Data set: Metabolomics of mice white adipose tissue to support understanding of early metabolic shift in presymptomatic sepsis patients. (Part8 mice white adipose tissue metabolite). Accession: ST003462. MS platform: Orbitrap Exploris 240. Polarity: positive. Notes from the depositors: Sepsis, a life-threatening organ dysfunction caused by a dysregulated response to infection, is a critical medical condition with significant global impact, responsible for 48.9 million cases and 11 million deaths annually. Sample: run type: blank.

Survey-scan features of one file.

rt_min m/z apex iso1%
7.78 87.080 2.1e7 -
7.78 255.159 6.3e5 -
7.81 346.222 7.3e5 -
7.81 191.164 4.5e5 -
7.82 223.064 6.4e6 -
7.82 263.056 8.9e5 -
7.82 224.062 7.3e5 -
7.82 225.061 6.5e5 -
7.82 215.164 4.7e5 -
7.83 448.218 1.8e6 -
7.83 240.196 5.4e5 -
7.83 260.222 5.3e5 -
7.84 265.104 1.0e6 -
7.84 170.154 8.7e5 -
7.84 237.157 6.5e5 -
7.86 308.170 6.1e5 -
7.87 158.154 4.4e6 11
7.87 317.243 6.8e5 -
7.88 254.994 6.2e5 -
7.89 327.008 1.8e7 10
7.89 251.000 5.8e6 6
7.89 331.002 5.6e6 10
7.89 174.992 1.6e6 -
7.89 534.254 1.1e6 -
7.89 348.990 6.6e5 -
7.89 350.987 5.6e5 -
7.89 392.228 5.5e5 -
7.89 176.989 5.0e5 -
7.89 98.984 5.0e5 -
7.92 87.080 2.5e7 -
7.93 202.180 5.8e6 11
7.93 224.162 1.1e6 -
7.93 174.185 4.9e5 -
7.94 620.291 8.7e5 -
7.94 242.211 5.1e5 -
7.97 277.180 4.7e6 17
7.97 165.055 4.1e6 10
7.97 317.172 3.8e6 19
7.97 161.096 3.5e6 12
7.97 203.107 2.1e6 -
7.97 183.065 2.0e6 -
7.97 221.117 1.8e6 -
7.97 225.149 1.6e6 12
7.97 239.128 9.4e5 -
7.97 238.144 6.9e5 -
7.97 294.206 6.6e5 -
7.97 333.146 5.8e5 -
7.98 87.080 2.9e7 -
7.98 73.065 8.0e6 -
7.98 83.086 5.7e6 6
7.98 199.169 5.3e6 12
7.98 239.162 3.4e6 13
7.98 139.148 1.4e6 -
7.98 81.070 1.3e6 -
7.98 97.101 5.9e5 -
7.99 249.185 6.6e5 -
7.99 203.175 6.1e5 -
8.00 376.298 5.6e5 -
8.01 87.080 3.0e7 -
8.01 338.342 1.0e7 23
8.01 209.154 1.5e6 -
8.01 225.196 1.4e6 -
8.01 228.269 6.9e5 -
8.02 274.274 3.9e7 18
8.02 295.190 2.7e6 18
8.02 318.281 5.9e5 -
8.03 72.081 5.5e6 -
8.03 360.324 2.7e6 25
8.06 288.290 1.0e6 -
8.06 227.201 6.8e5 -
8.08 415.212 1.5e6 28
8.08 302.269 1.0e6 -
8.08 432.238 8.4e5 28
8.09 249.206 1.7e6 12
8.10 254.211 4.5e5 -
8.11 87.080 2.7e7 -
8.11 230.248 9.7e6 15
8.11 214.253 5.0e5 -
8.13 287.269 9.6e6 17
8.13 231.159 3.2e6 12
8.13 171.102 2.0e6 -
8.13 189.112 7.6e5 -
8.13 129.055 6.6e5 -
8.13 430.347 5.6e5 -
8.13 253.180 5.4e5 -
8.14 288.290 4.3e6 19
8.14 227.164 2.1e6 14
8.14 209.154 1.6e6 13
8.14 249.146 7.1e5 -
8.15 272.258 5.9e6 17
8.15 256.227 2.9e6 14
8.15 221.117 1.4e6 -
8.15 277.180 1.1e6 18
8.15 310.235 5.7e5 -
8.15 294.206 4.5e5 -
8.16 172.170 3.2e6 12
8.16 290.269 2.6e6 16
8.16 278.209 1.2e6 16
8.22 279.102 1.4e7 20
8.22 251.070 3.5e6 16
8.22 347.125 1.2e6 22
8.22 311.128 5.5e5 -
8.23 230.248 5.8e5 -
8.24 177.055 7.4e5 -
8.25 101.096 6.1e6 -
8.25 239.162 9.0e5 16
8.25 304.300 7.5e5 23
8.25 645.902 6.5e5 -
8.25 667.414 6.1e5 -
8.25 263.081 5.4e5 -
8.26 87.080 2.7e7 -
8.26 325.143 5.9e6 21
8.26 111.117 9.8e5 -
8.26 535.837 8.5e5 37
8.26 229.143 5.1e5 -
8.27 223.064 2.3e6 -
8.27 491.811 5.7e5 -
8.27 315.093 4.7e5 -
8.27 432.885 4.5e5 -
8.28 288.290 1.7e6 19
8.28 297.082 1.0e6 -
8.28 469.296 9.4e5 -
8.28 447.283 6.2e5 -
8.28 430.888 5.4e5 -
8.28 744.453 4.9e5 -
8.30 268.227 7.5e5 -
8.32 87.080 2.7e7 -
8.32 667.414 7.8e5 71
8.32 325.201 6.1e5 22
8.32 689.427 4.7e5 83
8.33 623.388 1.6e6 73
8.33 645.401 1.2e6 67
8.34 579.361 2.5e6 61
8.34 601.374 2.1e6 66
8.34 209.190 1.0e6 11
8.34 191.179 9.7e5 16
8.34 249.183 8.4e5 -
8.34 135.117 4.6e5 -
8.35 513.322 3.2e6 51
8.35 535.335 3.1e6 57
8.35 557.348 3.1e6 62
8.35 310.201 7.9e5 -
8.36 491.309 2.9e6 51
8.36 469.296 2.6e6 50
8.36 327.078 2.5e6 20
8.36 294.206 1.3e6 17
8.36 288.253 1.0e6 17
8.36 221.117 6.2e5 -
8.36 920.558 4.9e5 55
8.37 447.283 2.1e6 58
8.37 231.159 1.8e6 13
8.37 788.479 1.6e6 45
8.37 425.270 1.5e6 45
8.37 832.505 1.2e6 45
8.37 175.096 8.2e5 -
8.37 876.532 7.0e5 60
8.37 119.034 4.5e5 -
8.38 700.427 2.5e6 39
8.38 656.401 2.2e6 34
8.38 744.453 2.0e6 46
8.38 612.374 1.9e6 32
8.38 568.348 1.4e6 29
8.38 403.256 6.5e5 41
8.38 101.023 4.9e5 -
8.39 524.322 9.1e5 27
8.39 480.296 6.8e5 26
8.39 297.204 5.6e5 -
8.40 309.206 1.8e6 18
8.42 345.275 2.9e6 20
8.44 239.164 1.9e6 15
8.44 189.073 1.2e6 -
8.44 183.102 4.7e5 -
8.44 256.191 4.6e5 -
8.45 310.201 8.2e5 16
8.47 301.249 6.5e5 -
8.48 87.080 2.5e7 -
8.48 324.274 2.9e6 17
8.48 291.196 1.1e6 21
8.48 331.188 7.8e5 21
8.49 343.296 3.1e6 20
8.49 365.277 5.6e5 -
8.51 280.248 8.7e5 -
8.51 263.222 5.6e5 -
8.53 161.096 3.7e6 12
8.53 299.162 3.5e6 20
8.53 277.180 3.1e6 21
8.53 354.285 1.9e6 18
8.53 203.107 1.9e6 14
8.53 221.117 1.4e6 16
8.53 238.144 8.0e5 -
8.53 294.206 4.9e5 -
8.54 230.211 1.5e6 13
8.61 235.169 1.1e6 16
8.61 256.300 8.8e5 21
8.62 302.305 4.1e6 19
8.67 245.175 6.5e6 15
8.67 115.039 4.7e6 5
8.67 171.102 3.2e6 8
8.67 189.112 6.7e5 -
8.67 267.157 6.6e5 -
8.67 129.055 6.5e5 -
8.67 87.044 6.2e5 -
8.69 297.243 5.1e5 -
8.69 279.232 4.7e5 -
8.69 332.280 4.6e5 -
8.71 315.264 8.6e5 16
8.71 682.290 5.3e5 -
8.72 73.065 6.5e6 -
8.77 249.185 3.5e6 16
8.77 212.201 5.5e5 -
8.77 267.172 4.5e5 -
8.80 444.362 1.3e6 -
8.80 451.276 1.3e6 27
8.81 430.346 2.1e8 27
8.81 842.659 7.2e7 57
8.81 377.299 2.2e7 26
8.81 825.632 2.0e7 53
8.81 435.302 1.0e7 28
8.81 847.614 9.1e6 59
8.81 359.288 6.7e6 25
8.81 395.309 4.8e6 29
8.81 358.282 4.7e6 -
8.81 93.630 3.1e6 -
8.81 429.340 2.1e6 -
8.81 93.741 1.8e6 -
8.81 540.269 1.6e6 40
8.81 841.653 1.6e6 -
8.81 467.239 1.4e6 30
8.81 213.148 1.1e6 -
8.81 376.293 1.1e6 -
8.81 879.551 8.2e5 67
8.81 863.587 7.7e5 47
8.81 868.656 5.9e5 -
8.81 93.628 5.4e5 -
8.81 581.232 4.9e5 49
8.81 474.354 4.8e5 -
8.81 657.427 4.6e5 -
8.82 87.080 2.8e7 -
8.82 202.078 2.5e6 7
8.82 315.300 1.6e6 20
8.82 203.086 7.0e5 -
8.82 316.321 6.2e5 -
8.83 73.065 8.3e6 -
8.83 783.553 1.1e6 -
8.83 778.597 6.7e5 -
8.84 331.248 1.4e7 19
8.84 257.211 1.4e6 14
8.84 310.310 1.4e6 20
8.84 366.285 8.4e5 -
8.84 349.259 6.5e5 -
8.85 371.240 1.6e7 19
8.85 313.143 7.6e6 19
8.85 91.054 3.6e6 8
8.85 387.214 6.2e5 -
8.86 205.086 5.4e6 13
8.86 335.125 1.3e6 20
8.88 149.023 7.5e6 9
8.88 163.039 1.8e6 -
8.88 195.102 5.6e5 -
8.88 265.216 4.9e5 -
8.89 279.159 6.9e6 16
8.89 244.227 6.3e6 16
8.89 266.209 1.2e6 14
8.89 269.248 4.9e5 20
8.92 361.222 2.1e6 16
8.92 383.204 8.3e5 23
8.93 259.190 5.3e6 14
8.93 129.055 7.1e5 -
8.94 200.201 1.2e7 12
8.94 222.183 1.3e6 -
8.94 389.112 1.1e6 33
8.94 297.082 1.1e6 -
8.94 223.064 4.9e5 -
8.97 149.023 1.5e7 8
8.97 205.086 1.3e7 13
8.97 279.159 1.3e7 17
8.97 163.039 3.9e6 8
8.97 301.141 2.8e6 15
8.97 181.050 4.5e5 -
8.98 233.211 4.9e5 -
9.01 185.117 2.3e6 12
9.02 399.235 5.7e5 -
9.04 271.227 1.4e6 18
9.04 285.242 7.9e5 19
9.05 297.204 3.0e6 15
9.06 275.222 6.9e5 -
9.07 366.285 1.1e7 22
9.07 257.211 4.3e6 15
9.07 380.301 3.2e6 20
9.07 191.086 1.5e6 15
9.07 292.285 6.7e5 -
9.07 275.258 6.2e5 18
9.08 371.240 6.7e7 20
9.08 331.248 4.1e7 20
9.08 87.080 2.7e7 -
9.08 349.258 1.5e7 19
9.08 387.214 3.7e6 20
9.08 719.492 7.7e5 44
9.08 392.281 6.8e5 -
9.08 397.237 6.4e5 20
9.08 357.244 5.1e5 20
9.12 321.167 6.8e5 -
9.13 200.201 1.3e6 15
9.15 416.367 1.8e6 28
9.18 247.227 9.3e5 13
9.19 440.268 2.7e6 22
9.19 423.241 6.1e5 29
9.20 336.311 2.2e6 20
9.20 443.205 2.1e6 21
9.20 421.223 1.3e6 23
9.20 416.268 1.0e6 22
9.20 459.179 8.9e5 23
9.20 319.284 8.6e5 19
9.20 427.267 5.8e5 21
9.21 291.253 1.3e6 19
9.21 308.280 5.1e5 19
9.21 335.279 4.8e5 22
9.23 273.185 1.4e6 22
9.23 352.306 5.4e5 22
9.25 73.065 7.1e6 -
9.26 87.080 2.7e7 -
9.26 394.280 1.2e6 20
9.27 297.204 4.9e7 16
9.27 257.211 2.7e7 16
9.27 275.222 1.9e7 16
9.27 399.235 4.0e6 20
9.27 571.418 2.9e6 32
9.27 313.178 2.5e6 18
9.27 183.174 2.2e6 13
9.27 359.243 1.9e6 18
9.27 292.248 1.4e6 16
9.27 318.244 5.4e5 -
9.27 574.449 5.0e5 -
9.27 301.218 4.8e5 -
9.27 579.404 4.6e5 -
9.28 460.294 3.6e6 25
9.28 380.337 3.4e6 23
9.28 363.311 7.9e5 22
9.28 385.293 4.5e5 -
9.29 251.201 4.5e6 16
9.29 268.227 1.3e6 12
9.29 487.231 1.3e6 24
9.29 465.249 1.1e6 27
9.29 191.179 1.0e6 14
9.29 503.205 5.3e5 -
9.32 373.306 6.5e5 22
9.36 424.363 3.8e6 26
9.36 387.274 5.5e5 23
9.36 531.257 4.9e5 24
9.37 504.320 3.1e6 25
9.37 429.319 5.4e5 24
9.42 427.267 2.5e6 22
9.42 422.311 1.8e6 21
9.42 405.285 7.6e5 26
9.42 271.190 5.0e5 -
9.43 468.389 4.3e6 24
9.43 548.346 1.4e6 32
9.45 381.298 4.6e6 25
9.45 359.316 3.0e6 -
9.45 376.342 9.8e5 -
9.45 397.271 4.7e5 31
9.46 371.327 1.2e6 22
9.46 341.305 9.8e5 25
9.47 675.419 7.1e5 81
9.49 653.406 9.6e5 73
9.50 512.416 2.3e6 33
9.50 592.373 1.2e6 29
9.50 631.393 1.2e6 75
9.51 609.380 1.7e6 61
9.52 258.243 1.4e6 18
9.53 587.366 2.0e6 68
9.54 565.353 2.5e6 63
9.54 636.399 9.4e5 32
9.55 247.227 2.5e6 17
9.55 543.340 2.5e6 67
9.55 403.233 2.3e6 22
9.55 556.442 1.2e6 33
9.55 425.215 9.5e5 21
9.55 107.070 9.4e5 -
9.55 329.160 8.6e5 16
9.58 521.327 2.6e6 55
9.59 499.314 2.2e6 64
9.59 291.253 9.5e5 15
9.59 680.425 6.5e5 35
9.59 600.468 5.0e5 36
9.60 477.301 1.9e6 53
9.60 455.288 9.0e5 58
9.60 284.331 6.4e5 29
9.60 936.568 5.7e5 51
9.61 330.337 5.4e5 21
9.62 325.199 1.9e6 18
9.62 285.206 1.3e6 17
9.62 892.542 7.7e5 53
9.64 848.515 1.1e6 48
9.65 422.311 1.3e6 24
9.66 87.080 2.8e7 -
9.66 427.267 2.7e6 22
9.66 804.489 1.3e6 53
9.66 405.285 9.2e5 24
9.67 760.463 1.4e6 44
